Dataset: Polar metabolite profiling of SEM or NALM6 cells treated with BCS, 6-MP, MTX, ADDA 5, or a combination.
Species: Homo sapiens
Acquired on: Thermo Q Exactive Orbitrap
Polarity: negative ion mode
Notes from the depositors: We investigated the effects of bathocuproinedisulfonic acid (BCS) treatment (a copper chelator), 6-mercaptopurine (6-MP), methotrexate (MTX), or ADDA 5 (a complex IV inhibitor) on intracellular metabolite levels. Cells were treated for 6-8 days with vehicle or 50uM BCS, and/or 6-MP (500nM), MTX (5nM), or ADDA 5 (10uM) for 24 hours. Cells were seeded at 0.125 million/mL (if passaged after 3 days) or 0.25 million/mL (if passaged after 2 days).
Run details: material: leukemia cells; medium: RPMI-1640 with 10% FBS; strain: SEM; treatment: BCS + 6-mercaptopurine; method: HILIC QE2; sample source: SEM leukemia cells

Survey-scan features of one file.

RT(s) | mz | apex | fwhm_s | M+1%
535 | 199.171 | 1.6e5 | 21 | -
537 | 151.005 | 1.6e6 | 16 | 9
537 | 439.091 | 1.5e6 | 10 | 16
537 | 247.046 | 1.5e6 | 13 | 8
537 | 383.064 | 1.1e6 | 16 | 15
537 | 438.094 | 4.4e5 | 8 | -
537 | 382.068 | 3.7e5 | 15 | -
537 | 271.057 | 3.6e5 | 16 | -
537 | 193.036 | 3.5e5 | 15 | -
537 | 382.080 | 2.8e5 | 18 | -
537 | 92.048 | 2.5e5 | 13 | -
537 | 280.068 | 2.5e5 | 25 | -
537 | 325.998 | 2.0e5 | 17 | -
537 | 135.058 | 1.9e5 | 24 | -
537 | 186.042 | 1.8e5 | 22 | -
537 | 428.095 | 1.7e5 | 22 | 14
537 | 269.014 | 1.7e5 | 13 | -
537 | 378.067 | 1.7e5 | 19 | -
537 | 184.026 | 1.6e5 | 12 | -
538 | 320.965 | 2.8e5 | 19 | 7
538 | 377.084 | 2.4e5 | 14 | -
538 | 381.085 | 2.1e5 | 14 | -
538 | 367.069 | 1.9e5 | 10 | -
538 | 168.014 | 1.9e6 | 13 | -
538 | 563.950 | 9.3e5 | 19 | -
538 | 307.048 | 6.1e5 | 14 | 9
538 | 321.081 | 5.5e5 | 17 | -
538 | 133.042 | 5.0e5 | 13 | -
538 | 419.064 | 4.9e5 | 9 | 12
538 | 255.992 | 3.0e5 | 9 | -
538 | 136.042 | 2.1e5 | 22 | -
538 | 167.000 | 2.0e5 | 12 | -
538 | 212.003 | 1.7e5 | 10 | -
540 | 435.079 | 2.4e6 | 19 | 18
540 | 335.063 | 1.4e6 | 13 | -
540 | 155.994 | 2.4e5 | 26 | -
540 | 377.073 | 2.3e5 | 15 | -
540 | 401.058 | 2.3e5 | 9 | -
540 | 293.069 | 1.6e5 | 15 | -
541 | 145.063 | 1.3e6 | 4 | -
541 | 169.063 | 6.8e5 | 16 | -
541 | 102.020 | 4.5e5 | 22 | -
541 | 137.037 | 3.8e5 | 18 | -
541 | 165.021 | 2.3e5 | 19 | -
541 | 381.049 | 2.0e5 | 12 | -
541 | 407.064 | 1.8e5 | 9 | -
542 | 346.056 | 1.0e6 | 12 | -
543 | 343.042 | 1.7e6 | 19 | -
543 | 383.986 | 4.4e5 | 14 | -
543 | 168.044 | 4.0e5 | 10 | -
543 | 465.070 | 2.8e5 | 12 | 14
543 | 379.033 | 2.3e5 | 9 | -
543 | 199.073 | 2.1e5 | 13 | -
544 | 408.060 | 2.3e5 | 10 | -
544 | 445.043 | 2.0e5 | 9 | -
544 | 362.042 | 1.7e5 | 13 | -
544 | 124.009 | 2.7e6 | 4 | -
544 | 71.014 | 1.5e6 | 12 | -
544 | 151.052 | 7.0e5 | 15 | -
544 | 363.038 | 5.3e5 | 11 | -
544 | 409.044 | 4.5e5 | 8 | 19
544 | 98.025 | 2.6e5 | 26 | -
544 | 144.032 | 2.6e5 | 13 | -
544 | 333.028 | 2.5e5 | 7 | -
544 | 123.058 | 2.1e5 | 12 | -
544 | 116.037 | 2.0e5 | 18 | -
545 | 662.104 | 1.7e6 | 9 | 26
545 | 391.033 | 8.9e5 | 9 | 14
546 | 540.054 | 1.6e6 | 9 | 16
546 | 349.059 | 1.2e6 | 7 | 10
546 | 148.035 | 3.3e5 | 31 | -
546 | 344.046 | 3.2e5 | 18 | 20
546 | 219.176 | 3.2e5 | 19 | -
546 | 348.063 | 3.2e5 | 6 | -
546 | 143.109 | 2.9e5 | 26 | -
546 | 390.037 | 2.6e5 | 9 | -
546 | 341.073 | 1.9e5 | 6 | -
547 | 347.043 | 3.9e5 | 6 | -
547 | 263.041 | 3.8e5 | 25 | -
547 | 449.075 | 4.5e5 | 7 | 18
547 | 317.033 | 4.4e5 | 6 | -
547 | 126.021 | 3.3e5 | 19 | -
547 | 392.052 | 3.3e5 | 6 | -
547 | 110.026 | 3.0e5 | 24 | -
547 | 429.049 | 2.9e5 | 7 | -
547 | 365.037 | 2.4e5 | 8 | -
547 | 447.078 | 2.0e5 | 9 | -
547 | 233.155 | 1.8e5 | 29 | -
548 | 387.038 | 6.7e5 | 7 | 8
549 | 374.042 | 2.4e6 | 35 | -
549 | 192.024 | 2.1e6 | 15 | -
549 | 838.142 | 2.0e6 | 4 | 31
549 | 607.939 | 1.7e6 | 15 | -
549 | 199.037 | 9.7e5 | 12 | -
549 | 203.021 | 9.1e5 | 21 | -
549 | 261.062 | 8.4e5 | 28 | 12
549 | 283.265 | 7.9e5 | 26 | -
549 | 271.004 | 5.2e5 | 6 | -
549 | 379.052 | 5.2e5 | 10 | -
549 | 149.037 | 4.7e5 | 15 | -
549 | 157.125 | 4.6e5 | 25 | -
549 | 390.049 | 3.8e5 | 9 | -
549 | 363.057 | 3.4e5 | 10 | -
549 | 233.031 | 3.0e5 | 6 | -
549 | 456.087 | 2.5e5 | 14 | 37
549 | 448.079 | 2.2e5 | 7 | -
549 | 522.089 | 2.1e5 | 7 | -
549 | 619.099 | 2.0e5 | 6 | -
549 | 309.916 | 1.9e5 | 7 | -
549 | 386.042 | 1.7e5 | 6 | -
549 | 389.073 | 1.7e5 | 4 | -
549 | 273.092 | 1.7e5 | 7 | -
550 | 300.039 | 2.4e6 | 12 | 4
550 | 217.047 | 1.9e6 | 12 | -
550 | 369.004 | 4.2e5 | 8 | -
550 | 308.982 | 4.1e5 | 4 | -
550 | 333.047 | 3.5e5 | 8 | -
550 | 359.026 | 2.9e5 | 4 | -
550 | 367.035 | 2.9e5 | 4 | -
550 | 609.937 | 2.2e5 | 16 | -
550 | 390.999 | 2.1e5 | 6 | -
550 | 391.054 | 2.0e5 | 4 | -
552 | 127.053 | 2.0e6 | 15 | -
552 | 86.001 | 1.9e6 | 6 | -
552 | 157.015 | 1.0e6 | 13 | -
552 | 126.005 | 7.9e5 | 7 | -
552 | 303.465 | 5.1e5 | 4 | -
552 | 256.236 | 2.9e5 | 7 | -
553 | 322.022 | 8.4e5 | 12 | 4
553 | 393.079 | 4.3e5 | 8 | 6
553 | 264.072 | 3.5e5 | 4 | -
553 | 303.036 | 3.0e5 | 4 | -
554 | 231.063 | 1.8e6 | 6 | 2
554 | 83.014 | 1.3e6 | 9 | -
554 | 73.029 | 9.7e5 | 9 | -
554 | 351.072 | 8.3e5 | 6 | -
554 | 374.054 | 5.0e5 | 24 | -
554 | 310.077 | 4.8e5 | 4 | -
554 | 359.060 | 4.3e5 | 4 | -
554 | 266.088 | 4.3e5 | 6 | -
554 | 409.062 | 3.8e5 | 4 | -
556 | 85.029 | 2.7e6 | 18 | -
556 | 229.977 | 1.2e6 | 32 | -
556 | 72.993 | 7.7e5 | 10 | -
556 | 383.022 | 4.1e5 | 4 | -
556 | 386.066 | 4.0e5 | 9 | -
557 | 406.009 | 1.7e6 | 29 | -
557 | 131.036 | 1.6e6 | 20 | -
557 | 361.048 | 6.9e5 | 26 | 13
557 | 389.014 | 6.3e5 | 22 | -
557 | 349.042 | 4.2e5 | 4 | -
557 | 387.069 | 3.6e5 | 4 | -
557 | 515.118 | 3.4e5 | 4 | -
557 | 335.017 | 3.1e5 | 4 | -
559 | 570.999 | 1.3e6 | 6 | 22
559 | 364.992 | 7.3e5 | 6 | 31
559 | 260.993 | 6.6e5 | 6 | -
559 | 276.988 | 6.1e5 | 6 | -
559 | 363.038 | 5.0e5 | 6 | -
559 | 347.044 | 4.8e5 | 6 | -
559 | 392.066 | 4.3e5 | 6 | -
559 | 426.938 | 4.1e5 | 6 | -
559 | 408.060 | 3.6e5 | 6 | -
559 | 229.987 | 3.2e5 | 6 | -
559 | 253.003 | 9.3e5 | 22 | -
559 | 353.993 | 8.9e5 | 16 | -
559 | 339.057 | 6.3e5 | 4 | -
559 | 335.043 | 4.0e5 | 3 | -
559 | 390.049 | 4.0e5 | 4 | -
560 | 350.073 | 3.7e5 | 4 | -
560 | 410.103 | 3.5e5 | 7 | -
560 | 437.020 | 3.4e5 | 7 | -
560 | 496.096 | 3.1e5 | 6 | -
562 | 117.009 | 1.2e6 | 22 | -
562 | 73.029 | 9.0e5 | 12 | -
562 | 608.942 | 5.5e5 | 19 | -
562 | 407.013 | 5.2e5 | 10 | -
562 | 393.014 | 3.9e5 | 21 | 10
562 | 423.079 | 3.0e5 | 13 | -
562 | 445.076 | 3.0e5 | 4 | -
563 | 375.003 | 1.5e6 | 16 | -
563 | 131.048 | 1.4e6 | 10 | -
563 | 272.089 | 1.0e6 | 60 | -
563 | 549.059 | 5.9e5 | 19 | -
563 | 234.992 | 5.5e5 | 22 | -
563 | 348.058 | 4.1e5 | 18 | -
563 | 565.037 | 3.2e5 | 4 | -
565 | 112.990 | 1.7e6 | 23 | -
565 | 351.072 | 1.1e6 | 4 | -
565 | 103.004 | 7.6e5 | 10 | -
565 | 332.076 | 7.5e5 | 53 | -
565 | 133.016 | 5.9e5 | 6 | -
565 | 361.101 | 3.1e5 | 4 | -
566 | 157.015 | 9.0e5 | 13 | -
566 | 391.088 | 5.6e5 | 12 | -
566 | 359.060 | 5.1e5 | 4 | -
566 | 256.236 | 4.2e5 | 4 | -
566 | 459.087 | 3.9e5 | 10 | -
566 | 328.051 | 3.4e5 | 10 | -
566 | 377.041 | 2.9e5 | 4 | -
